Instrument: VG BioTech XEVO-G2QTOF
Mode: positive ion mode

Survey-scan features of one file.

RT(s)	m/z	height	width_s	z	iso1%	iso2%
789	258.869	3.7e2	1	-	-	-
789	453.787	5.7e2	1	-	-	-
789	114.973	7.9e2	0	-	-	-
790	182.962	8.0e2	14	-	-	-
790	112.958	5.3e2	1	-	-	-
790	131.973	3.6e2	1	-	-	-
790	90.507	4.1e2	3	-	-	-
790	301.889	3.7e2	1	-	-	-
790	112.957	6.7e2	5	-	-	-
790	128.972	5.2e2	3	-	-	-
790	145.954	4.2e2	2	-	-	-
791	111.969	3.8e2	3	-	-	-
791	126.973	5.7e2	3	-	-	-
791	246.862	3.8e2	5	-	-	-
791	131.930	3.7e2	3	-	-	-
791	184.986	8.3e2	5	-	-	-
791	408.794	5.1e2	1	-	-	-
792	453.783	4.1e2	1	-	-	-
792	118.942	3.4e2	2	-	-	-
792	184.963	4.1e2	2	-	-	-
792	148.977	3.6e2	1	-	-	-
792	154.968	6.5e2	1	-	-	-
792	276.901	4.7e2	2	-	-	-
792	287.888	4.1e2	2	-	-	-
792	453.791	4.0e2	1	-	-	-
793	184.960	4.7e2	1	-	-	-
793	241.883	5.7e2	2	-	-	-
793	128.971	4.2e2	1	-	-	-
793	186.983	3.6e2	1	-	-	-
793	111.521	3.6e2	1	-	-	-
794	187.961	4.7e2	1	-	-	-
794	126.956	3.5e2	1	-	-	-
794	89.941	3.8e2	1	-	-	-
794	97.959	3.9e2	1	-	-	-
794	107.951	4.0e2	1	-	-	-
794	199.986	5.4e2	1	1	17	-
795	114.971	8.1e2	2	-	-	-
795	158.003	4.5e2	1	-	-	-
795	154.965	5.6e2	1	-	-	-
795	262.859	4.4e2	2	-	-	-
795	114.974	4.3e2	1	-	-	-
795	276.895	3.9e2	1	-	-	-
795	187.954	3.5e2	1	-	-	-
795	199.989	5.5e2	4	-	-	-
795	184.962	4.2e2	3	-	-	-
795	154.968	6.4e2	1	-	-	-
795	262.855	3.9e2	1	-	-	-
796	184.984	6.0e2	2	1	23	-
796	275.888	4.8e2	1	-	-	-
796	235.875	3.4e2	0	-	-	-
796	262.858	4.9e2	2	-	-	-
796	263.861	3.7e2	1	-	-	-
796	453.786	3.6e2	1	-	-	-
797	118.944	5.9e2	1	-	-	-
797	169.979	5.6e2	2	-	-	-
798	408.786	4.1e2	3	-	-	-
798	304.891	3.4e2	1	-	-	-
798	118.941	7.6e2	1	-	-	-
798	114.970	6.7e2	2	-	-	-
798	241.885	5.7e2	4	-	-	-
798	453.788	4.0e2	1	-	-	-
798	128.972	3.9e2	5	-	-	-
798	276.896	4.7e2	1	-	-	-
798	184.961	4.4e2	1	-	-	-
799	303.882	6.8e2	2	-	-	-
799	275.890	3.5e2	2	-	-	-
799	158.004	5.2e2	1	-	-	-
799	263.865	4.6e2	4	-	-	-
800	140.996	3.8e2	3	-	-	-
800	89.941	3.3e2	3	-	-	-
800	187.963	5.7e2	1	-	-	-
800	112.019	3.7e2	1	-	-	-
801	187.960	5.6e2	0	-	-	-
801	145.955	4.1e2	5	-	-	-
802	262.858	4.2e2	4	-	-	-
802	140.997	3.8e2	1	-	-	-
802	182.966	4.1e2	1	-	-	-
803	146.937	3.4e2	4	-	-	-
803	159.960	4.7e2	2	-	-	-
803	263.865	3.9e2	1	-	-	-
803	241.883	4.1e2	4	-	-	-
804	114.974	4.3e2	1	-	-	-
804	182.961	3.9e2	1	-	-	-
804	303.880	3.7e2	1	-	-	-
804	182.964	4.9e2	1	-	-	-
804	303.886	4.3e2	1	-	-	-
805	258.888	6.3e2	2	-	-	-
805	154.965	3.9e2	1	-	-	-
805	187.960	3.4e2	1	-	-	-
805	154.968	5.1e2	1	-	-	-
806	263.866	4.6e2	1	-	-	-
806	158.003	3.7e2	1	-	-	-
806	235.870	3.4e2	1	-	-	-
806	303.883	5.1e2	3	-	-	-
806	182.963	4.4e2	3	-	-	-
806	171.994	3.8e2	2	-	-	-
806	258.886	7.1e2	2	-	-	-
806	110.022	6.5e2	1	-	-	-
806	169.977	3.7e2	1	-	-	-
807	110.020	4.4e2	1	-	-	-
807	262.860	4.1e2	1	-	-	-
807	169.978	4.0e2	5	-	-	-
807	187.964	4.1e2	3	-	-	-
808	258.885	5.5e2	2	-	-	-
808	110.021	4.1e2	1	-	-	-
808	107.951	7.1e2	3	-	-	-
808	182.960	3.6e2	2	-	-	-
809	262.858	3.4e2	5	-	-	-
810	136.954	4.5e2	2	-	-	-
811	156.967	6.0e2	8	-	-	-
811	258.888	5.6e2	6	-	-	-
812	89.507	3.7e2	3	-	-	-
812	154.968	3.5e2	3	-	-	-
812	182.962	5.1e2	2	-	-	-
813	107.951	7.8e2	3	-	-	-
813	241.881	4.2e2	1	-	-	-
813	145.955	5.0e2	3	-	-	-
813	262.855	4.2e2	1	-	-	-
813	235.870	3.5e2	1	-	-	-
813	263.865	4.2e2	2	-	-	-
814	408.790	3.5e2	0	-	-	-
814	182.966	3.5e2	1	-	-	-
814	161.970	4.0e2	4	-	-	-
815	182.961	4.5e2	1	-	-	-
815	114.970	4.0e2	1	-	-	-
815	184.961	3.4e2	1	-	-	-
815	262.859	3.8e2	2	-	-	-
816	156.967	5.4e2	2	-	-	-
816	145.953	4.4e2	1	-	-	-
816	258.884	4.1e2	2	-	-	-
816	136.947	3.6e2	1	-	-	-
816	241.883	3.4e2	1	-	-	-
817	258.888	3.6e2	1	-	-	-
817	136.952	3.8e2	1	-	-	-
817	156.964	3.7e2	1	-	-	-
817	145.956	6.0e2	2	-	-	-
817	107.951	8.0e2	4	-	-	-
817	89.941	3.8e2	1	-	-	-
819	258.886	4.9e2	1	-	-	-
819	107.949	5.1e2	1	-	-	-
819	182.962	4.1e2	2	-	-	-
820	114.971	3.6e2	1	-	-	-
820	161.971	3.5e2	1	-	-	-
820	182.986	7.1e2	7	-	-	-
821	159.968	7.7e2	2	1	18	-
821	164.948	3.4e2	1	-	-	-
821	146.938	6.6e2	3	-	-	-
822	161.970	4.1e2	2	-	-	-
822	136.953	3.7e2	2	-	-	-
823	142.960	8.1e2	4	-	-	-
823	263.864	3.4e2	1	-	-	-
824	184.985	4.5e2	2	-	-	-
824	139.964	6.4e2	6	-	-	-
824	241.886	4.2e2	1	-	-	-
825	159.965	6.5e2	1	-	-	-
826	146.938	4.4e2	2	-	-	-
826	136.951	3.4e2	1	-	-	-
827	114.968	3.9e2	1	-	-	-
828	145.955	4.8e2	2	-	-	-
828	156.969	4.1e2	2	-	-	-
828	136.949	4.1e2	1	-	-	-
828	161.971	3.9e2	4	-	-	-
828	142.963	5.7e2	2	-	-	-
829	184.987	4.0e2	1	-	-	-
829	241.886	3.8e2	0	-	-	-
829	136.954	4.4e2	2	-	-	-
830	182.963	4.1e2	1	-	-	-
831	142.962	6.1e2	6	-	-	-
832	184.987	4.2e2	2	-	-	-
833	145.927	4.8e2	1	-	-	-
833	159.968	7.5e2	3	-	-	-
833	114.972	3.7e2	1	-	-	-
834	146.940	4.1e2	1	-	-	-
834	136.954	4.3e2	1	-	-	-
835	171.149	5.0e2	0	-	-	-
835	184.986	4.6e2	2	-	-	-
835	156.966	3.8e2	4	-	-	-
835	161.971	3.8e2	4	-	-	-
836	159.966	6.7e2	2	-	-	-
837	182.963	3.4e2	1	-	-	-
838	139.964	4.7e2	1	-	-	-
838	159.964	4.6e2	1	-	-	-
838	145.955	4.4e2	3	1	17	16
838	96.962	6.2e2	3	-	-	-
838	136.954	4.3e2	1	-	-	-
839	139.966	3.8e2	1	-	-	-
841	159.968	8.5e2	7	-	-	-
842	161.970	4.5e2	4	-	-	-
842	142.959	3.8e2	3	-	-	-
842	184.987	4.1e2	0	-	-	-
843	97.971	4.6e2	2	-	-	-
844	142.962	4.6e2	2	-	-	-
844	136.951	3.7e2	1	-	-	-
844	97.968	4.7e2	1	-	-	-
844	139.963	5.1e2	1	-	-	-
845	156.967	3.5e2	2	-	-	-
845	136.955	3.8e2	1	-	-	-
846	145.955	4.5e2	4	-	-	-
848	146.938	5.9e2	3	-	-	-
848	161.969	3.4e2	1	-	-	-
848	156.965	4.3e2	2	-	-	-
848	184.987	4.1e2	1	-	-	-
848	161.974	3.8e2	0	-	-	-
849	96.961	5.1e2	2	-	-	-
849	139.964	5.3e2	1	-	-	-
849	145.955	4.4e2	1	-	-	-
850	159.969	7.1e2	4	1	10	-
851	136.953	3.6e2	1	-	-	-
851	159.964	3.9e2	1	-	-	-
851	159.968	7.5e2	1	-	-	-
851	184.986	3.8e2	2	-	-	-
852	159.963	4.6e2	1	-	-	-
852	142.962	5.8e2	1	-	-	-
853	145.956	3.9e2	1	-	-	-
854	145.954	4.2e2	3	-	-	-
854	107.950	6.1e2	2	-	-	-
854	146.938	3.9e2	3	-	-	-
854	184.985	3.5e2	4	-	-	-
854	159.968	6.3e2	4	-	-	-
855	161.972	3.9e2	1	-	-	-
855	159.972	3.4e2	1	-	-	-
855	142.962	4.6e2	3	-	-	-
856	182.990	3.6e2	1	-	-	-
856	171.146	5.7e2	1	-	-	-
857	145.956	4.2e2	1	-	-	-
858	184.988	3.7e2	1	-	-	-
859	145.957	4.0e2	3	-	-	-
860	159.969	7.1e2	3	-	-	-
861	145.929	8.0e2	1	-	-	-
863	146.939	4.6e2	1	-	-	-
863	142.962	3.7e2	5	-	-	-
863	184.985	3.5e2	0	-	-	-
864	156.967	3.8e2	2	-	-	-
864	136.951	3.4e2	2	-	-	-
866	146.938	3.5e2	1	-	-	-
867	96.962	6.0e2	1	-	-	-
868	159.969	6.1e2	2	-	-	-
868	182.985	6.9e2	1	-	-	-
868	139.964	6.6e2	1	-	-	-
870	145.957	4.0e2	3	-	-	-
871	159.969	5.6e2	5	-	-	-
871	182.964	3.4e2	4	-	-	-
873	161.969	3.5e2	3	-	-	-
874	142.963	5.2e2	3	-	-	-
875	156.966	3.9e2	1	-	-	-
875	96.958	4.0e2	1	-	-	-
876	107.951	4.2e2	1	-	-	-
876	97.970	7.3e2	4	-	-	-
876	182.988	5.2e2	2	-	-	-
877	241.886	3.5e2	1	-	-	-
878	159.969	7.4e2	3	-	-	-
878	145.932	5.5e2	1	-	-	-
879	145.930	5.9e2	1	-	-	-
879	159.966	6.8e2	2	-	-	-
879	241.888	4.2e2	0	-	-	-
879	161.971	3.8e2	5	-	-	-
879	145.933	4.2e2	0	-	-	-
880	159.970	7.0e2	2	-	-	-
880	171.151	3.6e2	1	-	-	-
880	145.955	4.5e2	5	-	-	-
880	241.885	3.4e2	1	-	-	-
881	145.931	8.3e2	1	-	-	-
881	107.952	3.8e2	1	-	-	-
884	159.968	5.8e2	3	-	-	-
884	184.987	3.7e2	1	-	-	-
884	156.967	3.4e2	1	-	-	-
885	182.986	4.2e2	3	-	-	-
885	159.972	5.0e2	0	-	-	-
885	187.962	3.7e2	1	-	-	-
885	161.969	3.9e2	3	-	-	-
886	159.966	5.5e2	1	-	-	-
886	171.150	3.9e2	1	-	-	-
887	145.954	5.0e2	1	-	-	-
887	158.004	3.6e2	1	-	-	-
889	182.986	5.2e2	3	-	-	-
889	156.967	3.6e2	1	-	-	-
890	96.962	6.9e2	2	-	-	-
890	159.959	4.3e2	1	-	-	-
891	145.955	3.5e2	3	-	-	-
891	161.971	3.6e2	2	-	-	-
892	142.966	3.4e2	1	-	-	-
892	159.973	4.0e2	1	-	-	-
892	139.967	3.9e2	1	-	-	-
894	184.984	3.6e2	1	-	-	-
894	117.936	5.9e2	6	-	-	-
894	107.951	4.4e2	1	-	-	-
895	114.970	3.6e2	2	-	-	-
897	182.987	4.6e2	1	-	-	-
897	184.985	3.8e2	3	-	-	-
897	161.969	3.7e2	1	-	-	-
897	97.970	6.6e2	1	-	-	-
897	241.882	4.7e2	1	-	-	-
897	159.970	4.0e2	1	-	-	-
898	139.965	6.5e2	1	-	-	-
898	156.966	4.0e2	1	-	-	-
899	117.937	5.4e2	2	-	-	-
